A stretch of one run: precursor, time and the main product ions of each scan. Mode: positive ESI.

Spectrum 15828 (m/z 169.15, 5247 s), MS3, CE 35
mz 67.986 abund 0.13
mz 68.950 abund 0.06
mz 69.774 abund 0.09
mz 72.008 abund 0.07
mz 81.086 abund 0.05
mz 82.088 abund 0.18
mz 93.668 abund 0.08
mz 95.176 abund 0.32
mz 98.050 abund 0.13
mz 99.939 abund 0.04
mz 106.832 abund 0.12
mz 109.879 abund 0.12
mz 113.180 abund 0.23
mz 123.084 abund 0.19
mz 124.153 abund 0.65
mz 125.939 abund 0.16
mz 151.204 abund 0.30
mz 152.177 abund 1.00

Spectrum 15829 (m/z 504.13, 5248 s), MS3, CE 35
mz 154.932 abund 0.10
mz 245.262 abund 0.38
mz 263.249 abund 1.00
mz 321.178 abund 0.03
mz 350.306 abund 0.08
mz 361.001 abund 0.04
mz 417.251 abund 0.40
mz 443.288 abund 0.03
mz 444.440 abund 0.13
mz 476.390 abund 0.08

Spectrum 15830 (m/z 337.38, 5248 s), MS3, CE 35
mz 104.971 abund 0.46
mz 109.043 abund 0.27
mz 120.868 abund 0.33
mz 125.198 abund 0.27
mz 132.938 abund 0.64
mz 142.848 abund 0.23
mz 153.322 abund 0.37
mz 162.767 abund 0.32
mz 165.255 abund 0.30
mz 177.212 abund 0.74
mz 189.035 abund 0.23
mz 202.979 abund 0.22
mz 245.164 abund 0.51
mz 249.093 abund 0.36
mz 261.707 abund 0.32
mz 277.522 abund 0.24
mz 301.395 abund 0.40
mz 319.316 abund 1.00

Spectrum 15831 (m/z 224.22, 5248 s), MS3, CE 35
mz 72.031 abund 0.07
mz 105.013 abund 0.11
mz 106.770 abund 0.07
mz 123.031 abund 0.16
mz 128.159 abund 0.18
mz 132.809 abund 0.11
mz 151.125 abund 1.00
mz 168.007 abund 0.44

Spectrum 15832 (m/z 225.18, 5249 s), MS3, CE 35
mz 64.181 abund 0.46
mz 82.078 abund 0.15
mz 84.030 abund 0.33
mz 90.631 abund 0.16
mz 114.676 abund 0.18
mz 123.425 abund 0.52
mz 124.188 abund 0.26
mz 141.084 abund 0.20
mz 151.875 abund 1.00
mz 167.959 abund 0.20
mz 169.062 abund 0.72

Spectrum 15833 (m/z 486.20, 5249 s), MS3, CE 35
mz 164.157 abund 0.04
mz 191.997 abund 0.08
mz 286.207 abund 0.03
mz 336.109 abund 0.05
mz 338.106 abund 0.05
mz 355.312 abund 0.04
mz 357.284 abund 0.18
mz 359.154 abund 0.04
mz 373.207 abund 0.24
mz 383.245 abund 0.08
mz 401.234 abund 1.00
mz 402.133 abund 0.03
mz 403.237 abund 0.05
mz 458.261 abund 0.20
mz 468.343 abund 0.28

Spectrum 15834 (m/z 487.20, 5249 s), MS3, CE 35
mz 160.914 abund 0.06
mz 193.120 abund 0.05
mz 254.136 abund 0.05
mz 336.157 abund 0.09
mz 357.190 abund 0.08
mz 358.141 abund 0.14
mz 359.405 abund 0.14
mz 360.225 abund 0.10
mz 364.368 abund 0.06
mz 365.171 abund 0.05
mz 373.354 abund 0.09
mz 383.146 abund 0.05
mz 384.209 abund 0.24
mz 401.053 abund 0.35
mz 402.225 abund 1.00
mz 443.415 abund 0.11
mz 459.241 abund 0.33
mz 469.224 abund 0.50

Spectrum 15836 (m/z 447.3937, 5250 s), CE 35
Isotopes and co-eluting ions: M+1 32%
mz 224.186 abund 1.00
mz 225.216 abund 0.80
mz 359.059 abund 0.03
mz 386.327 abund 0.28
mz 387.342 abund 0.03
mz 390.260 abund 0.05
mz 404.408 abund 0.16
mz 413.253 abund 0.05
mz 419.506 abund 0.04
mz 420.278 abund 0.08
mz 430.223 abund 0.66
mz 434.258 abund 0.07

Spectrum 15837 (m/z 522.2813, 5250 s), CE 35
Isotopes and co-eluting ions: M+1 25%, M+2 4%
mz 183.998 abund 0.08
mz 263.206 abund 0.09
mz 337.324 abund 0.27
mz 417.183 abund 0.12
mz 503.728 abund 0.39
mz 504.383 abund 1.00

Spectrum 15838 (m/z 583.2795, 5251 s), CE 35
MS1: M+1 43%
mz 201.068 abund 0.05
mz 227.112 abund 0.07
mz 246.151 abund 0.03
mz 272.126 abund 0.26
mz 286.121 abund 0.05
mz 289.272 abund 0.04
mz 293.216 abund 0.05
mz 298.190 abund 0.08
mz 312.237 abund 0.45
mz 427.264 abund 0.08
mz 435.427 abund 0.06
mz 470.223 abund 0.11
mz 484.380 abund 0.04
mz 498.265 abund 1.00
mz 511.734 abund 0.04
mz 512.336 abund 0.40
mz 565.361 abund 0.06
mz 568.337 abund 0.04

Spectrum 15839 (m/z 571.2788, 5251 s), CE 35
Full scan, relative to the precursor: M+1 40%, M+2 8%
mz 192.114 abund 0.07
mz 286.164 abund 0.06
mz 338.160 abund 0.05
mz 401.111 abund 0.07
mz 458.199 abund 0.06
mz 468.272 abund 0.08
mz 486.155 abund 1.00
mz 487.174 abund 0.28

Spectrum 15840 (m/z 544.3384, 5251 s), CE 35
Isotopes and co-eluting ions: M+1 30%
mz 184.014 abund 0.15
mz 526.398 abund 1.00
mz 527.479 abund 0.43

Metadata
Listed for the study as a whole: food metagenome, blank sample
Acquired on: LTQ-FT (Thermo Fisher Scientific)
This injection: food: Pork sausage Vienna; organism: food metagenome
Project: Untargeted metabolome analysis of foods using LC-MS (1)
